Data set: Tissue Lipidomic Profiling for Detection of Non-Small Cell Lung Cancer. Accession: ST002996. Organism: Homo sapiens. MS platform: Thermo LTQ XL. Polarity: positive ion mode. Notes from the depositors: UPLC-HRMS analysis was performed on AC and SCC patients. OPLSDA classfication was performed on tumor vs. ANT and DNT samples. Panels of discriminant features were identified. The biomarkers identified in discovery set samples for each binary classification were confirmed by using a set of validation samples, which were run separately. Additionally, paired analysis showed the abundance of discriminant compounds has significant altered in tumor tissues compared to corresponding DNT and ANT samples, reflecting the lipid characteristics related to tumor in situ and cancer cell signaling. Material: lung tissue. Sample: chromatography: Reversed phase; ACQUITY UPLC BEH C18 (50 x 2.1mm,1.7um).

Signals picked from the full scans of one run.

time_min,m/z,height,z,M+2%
0.42,761.387,8.9e6,-,-
0.45,297.138,3.5e6,-,-
0.45,381.079,2.3e6,-,-
0.48,585.288,5.0e6,-,-
0.48,481.261,4.5e6,-,-
0.48,291.070,3.5e6,-,-
0.48,629.314,3.2e6,-,-
0.48,569.314,2.2e6,-,-
0.48,893.470,1.3e6,-,-
0.52,184.094,1.1e7,-,-
0.52,349.183,9.0e6,-,-
0.52,393.209,8.2e6,1,-
0.52,206.055,7.3e6,-,-
0.52,292.198,7.1e6,-,-
0.52,541.262,6.8e6,1,-
0.52,112.896,6.6e6,-,-
0.52,437.235,6.3e6,-,-
0.52,321.131,6.3e6,-,-
0.52,200.068,5.8e6,-,-
0.52,423.134,5.8e6,-,-
0.52,373.158,4.4e6,1,-
0.52,136.048,4.4e6,-,-
0.52,174.039,4.3e6,-,-
0.52,307.223,4.3e6,-,-
0.52,154.059,2.8e6,-,-
0.52,673.340,2.7e6,-,-
0.52,717.366,2.7e6,-,-
0.52,518.232,2.7e6,-,-
0.52,192.999,2.0e6,-,-
0.52,380.183,2.0e6,-,-
0.52,209.996,1.9e6,-,-
0.52,271.965,1.5e6,-,-
0.52,304.152,1.5e6,-,-
0.52,105.104,1.4e6,-,-
0.52,320.126,1.1e6,-,-
0.55,210.050,9.9e6,-,-
0.55,439.109,4.8e6,-,-
0.55,190.012,4.6e6,-,-
0.55,192.040,4.4e6,-,-
0.55,359.142,3.8e6,-,-
